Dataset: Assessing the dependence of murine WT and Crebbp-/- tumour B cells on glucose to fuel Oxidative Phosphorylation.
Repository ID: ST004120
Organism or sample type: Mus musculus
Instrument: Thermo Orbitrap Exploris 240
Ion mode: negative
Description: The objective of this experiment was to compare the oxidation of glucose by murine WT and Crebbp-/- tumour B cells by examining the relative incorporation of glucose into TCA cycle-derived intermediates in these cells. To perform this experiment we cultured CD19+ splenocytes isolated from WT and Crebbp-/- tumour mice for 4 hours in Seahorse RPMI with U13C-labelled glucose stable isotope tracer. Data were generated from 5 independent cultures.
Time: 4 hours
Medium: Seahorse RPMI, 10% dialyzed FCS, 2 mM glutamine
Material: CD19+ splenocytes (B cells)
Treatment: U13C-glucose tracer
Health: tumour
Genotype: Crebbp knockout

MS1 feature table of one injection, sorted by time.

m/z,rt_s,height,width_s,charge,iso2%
216.916,551,4.6e4,6,-,-
256.910,551,4.0e4,7,-,-
117.056,551,3.6e4,19,-,-
840.310,552,5.6e5,10,1,-
236.903,552,5.1e5,8,-,-
880.785,552,4.2e5,9,-,-
742.333,552,4.1e5,8,-,-
588.858,552,1.1e5,14,-,-
397.890,552,8.8e4,7,-,-
140.977,552,8.3e4,8,-,-
686.835,552,8.1e4,12,-,-
495.867,552,7.3e4,13,-,-
282.995,552,6.3e4,21,-,-
414.838,552,6.1e4,14,-,-
76.093,552,5.3e4,12,-,-
86.979,552,3.8e4,8,-,-
203.082,553,5.0e5,8,-,-
490.881,553,1.5e5,13,-,-
226.929,553,1.0e5,7,-,-
839.363,553,9.3e4,7,-,-
134.943,553,5.2e4,8,-,-
420.021,553,4.1e4,10,-,-
176.942,554,2.6e5,6,-,-
132.946,554,1.6e5,8,-,-
164.065,554,1.0e5,436,-,-
831.796,554,9.3e4,7,-,-
744.810,554,7.6e4,3,-,-
82.961,554,7.3e4,228,-,-
310.053,554,6.4e4,7,-,-
283.031,554,6.3e4,53,-,-
791.321,555,6.7e5,10,-,-
133.014,555,5.4e5,3,-,-
398.886,555,2.5e5,13,-,-
322.045,555,1.7e5,7,-,-
889.298,555,1.6e5,11,-,-
732.722,555,1.0e5,15,-,-
634.745,555,8.5e4,12,-,-
158.127,555,5.6e4,6,-,-
105.019,555,3.9e4,14,-,-
74.025,555,2.3e5,6,-,-
297.244,555,7.4e4,19,-,-
741.387,555,6.5e4,10,-,-
784.812,555,5.0e4,9,-,-
269.212,555,4.5e4,107,-,-
127.076,555,3.7e4,33,-,-
496.863,556,2.3e5,19,-,-
316.869,556,2.0e5,20,-,-
135.020,556,1.2e5,4,-,-
842.787,556,8.6e4,9,-,-
756.783,556,7.5e4,12,-,-
300.026,556,5.2e4,207,-,-
743.334,556,4.8e4,7,-,-
328.983,556,4.5e4,17,-,-
133.051,556,4.2e4,11,-,-
170.082,556,4.0e4,61,-,-
287.990,556,3.8e4,21,-,-
111.045,556,3.6e4,17,-,-
298.858,557,2.6e5,18,-,-
265.043,557,1.3e5,9,-,-
708.776,557,1.1e5,19,-,-
416.843,557,8.5e4,27,-,-
363.019,557,7.6e4,8,-,-
852.282,557,6.5e4,6,-,-
90.019,557,5.4e4,6,-,-
817.745,557,4.3e4,7,-,-
182.997,557,4.1e4,8,-,-
214.135,557,4.0e4,41,-,-
793.799,558,1.2e5,9,-,-
165.058,558,1.1e5,17,-,-
790.375,558,7.9e4,10,-,-
287.008,558,5.4e4,11,-,-
299.044,558,4.1e4,13,-,-
633.764,558,3.7e4,20,-,-
134.018,559,7.4e5,5,-,-
98.025,559,5.0e5,13,1,-
136.024,559,2.5e5,5,-,-
806.754,559,1.7e5,18,-,-
199.098,559,6.2e4,11,-,-
211.010,559,5.8e4,8,-,-
133.077,559,5.1e4,75,-,-
168.067,559,3.7e4,52,-,-
608.836,560,4.9e5,24,-,-
230.991,560,1.7e5,10,-,-
292.934,560,7.7e4,8,-,-
820.756,560,6.4e4,15,-,-
805.772,560,5.8e4,8,-,-
72.993,560,4.9e4,19,-,-
677.780,560,4.8e4,20,-,-
187.098,560,4.0e4,27,-,-
706.814,561,3.0e5,21,-,-
513.822,561,2.2e5,25,-,-
804.791,561,1.6e5,18,-,-
722.777,561,9.2e4,19,-,-
238.977,561,6.5e4,8,-,-
768.756,561,5.4e4,6,-,-
526.834,561,4.8e4,14,-,-
275.022,561,4.1e4,4,-,-
854.760,561,3.6e4,9,-,-
450.070,562,1.6e5,7,-,-
738.984,562,6.4e4,8,-,-
816.762,562,4.4e4,18,-,-
543.030,562,4.0e4,8,-,-
895.919,562,3.8e4,10,-,-
445.053,563,5.4e5,7,1,-
652.756,563,1.5e5,26,-,-
779.747,563,6.6e4,15,-,-
750.733,563,5.8e4,20,-,-
638.165,563,5.6e4,7,-,-
185.118,563,4.8e4,16,-,-
797.942,564,7.3e4,25,-,-
836.961,564,4.5e4,8,-,-
212.093,564,3.6e4,19,-,-
73.030,565,5.1e5,110,-,-
624.800,565,2.1e5,29,-,-
699.965,565,1.2e5,24,-,-
669.797,565,5.7e4,19,-,-
755.801,565,4.5e4,18,-,-
98.025,566,4.6e5,14,-,-
629.135,566,9.2e4,8,-,-
767.774,566,4.9e4,22,-,-
83.025,566,4.8e4,12,-,-
719.767,566,4.6e4,15,-,-
510.847,567,1.6e5,26,-,-
414.886,567,6.1e4,36,-,-
173.046,567,6.1e4,290,-,-
168.991,567,6.0e4,6,-,-
538.819,567,5.5e4,22,-,-
213.077,567,5.1e4,24,-,-
269.978,567,4.2e4,7,-,-
726.770,567,4.1e4,18,-,-
632.145,567,3.9e4,6,-,-
642.769,567,3.7e4,6,-,-
510.859,568,7.4e5,27,-,-
91.022,568,4.8e5,228,-,-
601.988,568,4.1e5,29,-,-
172.001,568,9.5e4,8,-,-
612.803,568,9.1e4,7,-,-
670.780,568,4.5e4,6,-,-
512.863,568,4.5e4,26,-,-
234.968,568,4.1e4,23,-,-
133.052,568,3.8e4,15,-,-
728.796,568,1.0e5,21,-,-
572.790,568,1.0e5,23,-,-
828.735,568,8.6e4,22,-,-
436.828,568,7.4e4,33,-,-
312.977,568,3.9e4,8,-,-
74.025,569,1.9e5,30,-,-
630.818,569,1.7e5,20,-,-
309.061,569,6.6e4,103,-,-
718.786,569,5.7e4,16,-,-
292.935,569,5.5e4,11,-,-
608.823,569,4.9e4,24,-,-
226.108,569,4.0e4,12,-,-
207.015,570,7.3e5,10,1,-
632.782,570,2.7e5,24,-,-
428.856,570,9.3e4,33,-,-
842.737,570,5.0e4,17,-,-
540.054,570,3.9e4,6,-,-
817.745,570,3.6e4,7,-,-
534.805,571,2.9e5,28,-,-
96.972,571,1.5e5,5,-,-
304.992,571,1.2e5,10,-,-
187.061,571,6.4e4,334,-,-
826.773,571,5.0e4,24,-,-
402.968,571,4.2e4,9,-,-
620.808,571,4.2e4,16,-,-
304.982,571,4.0e4,21,-,-
526.823,572,1.6e5,29,-,-
96.968,572,1.3e5,5,-,-
165.058,572,1.0e5,97,-,-
458.853,572,7.8e4,32,-,-
146.025,572,7.6e4,410,-,-
505.015,572,4.3e4,32,-,-
428.847,573,1.4e5,42,-,-
612.803,573,5.0e4,11,-,-
176.932,573,4.9e4,6,-,-
767.022,573,4.5e4,6,-,-
432.856,574,2.4e5,32,-,-
730.759,574,1.3e5,23,-,-
199.170,574,4.5e4,60,-,-
654.763,574,4.4e4,16,-,-
406.034,575,2.9e5,71,-,-
575.081,575,2.5e5,7,-,-
568.058,575,2.4e5,7,1,-
570.064,575,2.3e5,8,-,-
669.045,575,8.4e4,7,-,-
674.061,575,6.8e4,8,-,-
285.030,575,6.6e4,7,-,-
409.145,575,6.4e4,33,-,-
666.757,575,3.8e4,27,-,-
176.931,575,3.7e4,20,-,-
504.011,576,4.5e5,44,-,-
532.841,576,2.0e5,23,-,-
681.770,576,6.2e4,19,-,-
565.048,576,4.9e4,8,-,-
552.803,576,3.8e4,19,-,-
216.928,577,6.0e5,88,-,-
194.900,577,4.8e5,4,-,-
198.893,577,2.3e5,5,-,-
116.929,577,1.8e5,8,-,-
354.838,577,1.7e5,8,-,-
721.948,577,9.4e4,23,-,-
330.879,577,7.2e4,33,-,-
287.539,577,6.7e4,7,-,-
752.741,577,4.4e4,23,-,-
623.970,578,1.1e5,39,-,-
314.893,578,7.3e4,38,-,-
336.876,578,5.9e4,43,-,-
643.944,578,5.3e4,20,-,-
789.004,578,4.9e4,5,-,-
225.999,578,4.2e4,9,-,-
189.132,578,3.8e4,91,-,-
574.797,578,3.7e4,51,-,-
414.859,578,3.7e4,14,-,-
434.864,579,1.5e5,52,-,-
474.813,579,1.1e5,26,-,-
819.925,579,7.7e4,19,-,-
532.829,579,5.2e4,43,-,-
129.092,579,4.6e4,52,-,-
518.820,579,4.4e4,29,-,-
198.918,580,2.3e5,106,-,-
172.958,580,9.4e4,7,-,-
646.782,580,5.7e4,27,-,-
548.805,580,5.3e4,38,-,-
296.895,580,5.0e4,35,-,-
184.002,580,3.8e4,7,-,-
454.838,581,1.6e5,24,-,-
744.760,581,4.6e4,27,-,-
330.870,581,1.3e5,59,-,-
325.184,581,6.3e4,60,-,-
378.886,581,4.6e4,51,-,-
265.148,581,4.4e4,46,-,-
198.992,581,3.9e4,63,-,-
426.013,581,3.6e4,7,-,-
500.972,583,2.7e5,11,-,-
200.986,583,1.0e5,59,-,-
460.028,583,8.3e4,8,-,-
598.949,583,4.5e4,10,-,-
502.978,583,3.8e4,9,-,-
362.051,584,3.5e5,9,1,-
723.911,585,1.1e5,24,1,-
236.984,585,1.0e5,38,-,-
367.067,585,1.0e5,7,-,-
406.005,585,7.1e4,9,-,-
172.993,585,4.2e4,55,-,-
175.036,585,3.8e4,6,-,-
411.022,585,3.6e4,9,-,-
98.025,586,4.1e5,228,-,-
352.890,586,1.6e5,30,-,-
265.984,586,1.2e5,18,2,-
136.991,586,1.1e5,67,-,-
407.008,586,9.1e4,12,-,-
706.959,586,6.8e4,15,1,-
728.941,586,5.1e4,13,-,-
506.008,586,3.8e4,16,-,-
339.200,586,3.6e4,28,-,-
603.966,587,5.3e5,15,1,11
608.982,587,2.4e5,15,1,13
263.475,587,2.2e5,15,2,-
641.912,587,7.9e4,17,-,-
543.935,587,6.9e4,19,-,-
821.889,587,4.3e4,15,-,-
821.901,587,3.9e4,11,-,-
398.027,587,3.8e4,7,-,-
527.958,588,4.5e5,20,1,12
510.002,588,2.1e5,16,-,-
625.934,588,1.4e5,21,-,-
739.889,588,7.1e4,12,-,-
423.161,588,6.1e4,46,-,-
645.922,588,5.7e4,17,-,-
837.866,588,4.4e4,9,-,-
647.915,588,3.8e4,34,-,-
532.975,589,2.4e5,19,1,10
701.943,589,1.5e5,14,-,-
723.925,589,1.1e5,17,-,-
259.022,589,7.3e4,7,-,-
356.999,589,6.3e4,6,-,-
313.995,589,3.9e4,9,-,-
113.061,589,3.7e4,98,-,-
625.947,590,2.1e5,18,-,-
363.019,590,7.1e4,7,-,-
265.033,590,6.1e4,23,-,-
545.968,590,5.0e4,49,-,-
815.053,590,4.1e4,15,-,-
646.929,590,3.9e4,20,-,-
532.987,590,3.9e4,30,-,-
437.177,590,3.8e4,41,-,-
165.019,591,1.2e5,245,-,-
630.965,591,8.1e4,20,-,-
298.046,591,4.4e4,91,-,-
187.996,592,3.8e5,7,-,-
184.986,592,2.1e5,8,-,-
527.970,592,1.1e5,20,-,-
265.043,592,9.6e4,7,-,-
285.973,592,5.0e4,6,-,-
262.033,592,4.8e4,6,-,-
548.952,592,4.1e4,21,-,-
728.927,592,4.1e4,15,-,-
274.872,593,6.8e5,5,-,-
197.895,593,5.8e5,5,-,-
178.884,593,3.9e5,6,-,-
272.883,593,3.0e5,4,-,-
354.838,593,1.9e5,5,-,-
195.906,593,1.5e5,4,-,-
198.893,593,1.4e5,6,-,-
630.950,593,6.2e4,15,-,-
745.891,593,4.7e4,43,-,-
554.823,593,4.1e4,46,-,-
626.936,593,3.9e4,19,-,-
116.929,594,7.0e5,3,-,-
194.901,594,2.4e5,5,-,-
450.829,594,6.0e4,51,-,-
180.981,594,4.8e4,41,-,-
394.846,594,2.1e5,28,-,-
296.869,594,7.0e4,39,-,-
742.069,594,4.2e4,9,-,-
118.999,594,3.7e4,33,-,-
171.139,595,5.2e4,120,-,-
374.847,595,4.4e4,24,-,-
236.903,596,4.6e5,48,-,-
256.910,596,6.2e4,27,-,-
358.887,596,3.9e4,46,-,-
303.083,596,3.6e4,6,-,-
314.880,597,4.0e5,37,-,-
255.913,597,1.1e5,32,-,-
232.893,597,1.0e5,113,-,-
332.891,597,6.7e4,15,-,-
525.993,598,1.2e5,51,-,-
392.857,598,6.0e4,11,-,-
314.961,598,5.3e4,37,-,-
456.846,598,4.8e4,33,-,-
168.981,599,6.6e4,26,-,-
316.877,599,4.1e4,8,-,-
476.820,599,4.0e4,42,-,-
197.895,600,7.2e5,4,-,-
272.883,600,5.9e5,4,-,-
178.884,600,4.8e5,4,-,-
195.906,600,4.0e5,5,-,-
194.901,600,3.1e5,8,-,-
354.839,600,2.3e5,4,-,-
275.872,600,1.9e5,12,-,-
198.893,600,1.7e5,10,-,-
315.880,601,4.2e4,33,-,-
304.982,602,4.1e4,9,-,-
402.011,603,2.6e5,13,1,-
407.028,603,6.8e4,15,1,-
272.883,604,6.7e5,5,-,-
197.895,604,5.4e5,6,-,-
195.906,604,4.4e5,5,-,-
116.929,604,4.0e5,5,-,-
178.884,604,4.0e5,4,-,-
354.839,604,2.1e5,6,-,-
352.850,604,2.0e5,6,-,-
350.860,604,1.8e5,10,-,-
428.838,604,6.4e4,7,-,-
292.914,605,5.3e4,16,-,-
97.960,605,3.9e4,13,-,-
387.044,606,1.1e5,9,-,-
271.057,606,9.5e4,7,-,-
499.988,606,4.6e4,14,-,-
387.035,607,2.8e5,7,1,-
289.068,607,2.5e5,8,1,-
74.025,608,1.6e5,101,-,-
79.957,608,3.6e4,302,-,-
96.959,608,1.2e5,8,-,-
236.023,609,6.6e4,7,-,-
81.046,610,7.3e5,13,-,-
276.895,610,7.0e4,33,-,-
744.084,610,5.6e4,8,-,-
165.041,611,3.2e5,180,-,-
118.952,611,1.7e5,183,-,-
356.861,611,1.2e5,50,-,-
386.035,611,4.4e4,22,-,-
371.538,611,4.2e4,8,-,-
126.905,612,6.4e4,193,-,-
232.902,612,4.3e4,56,-,-
234.914,613,1.6e5,29,-,-
228.921,613,7.8e4,9,-,-
594.095,613,6.7e4,8,-,-
186.965,613,4.8e4,9,-,-
588.075,613,4.6e4,8,-,-
220.900,613,4.0e4,121,-,-
116.929,614,7.0e5,5,-,-
88.988,614,3.1e5,11,-,-
428.016,614,1.6e5,122,-,-
197.895,614,1.4e5,8,-,-
611.145,614,1.1e5,9,1,-
330.902,614,7.5e4,14,-,-
272.883,615,1.9e5,6,-,-
195.906,615,1.3e5,8,-,-
350.860,615,4.4e4,7,-,-
273.883,615,3.6e4,7,-,-
312.891,616,9.2e4,12,-,-
547.975,616,4.3e4,33,-,-
138.971,617,2.3e5,8,-,-
252.924,617,2.2e5,28,-,-
98.967,617,1.1e5,316,-,-
294.906,617,4.0e4,109,-,-
169.985,618,2.5e5,7,-,-
336.888,618,1.7e5,72,-,-
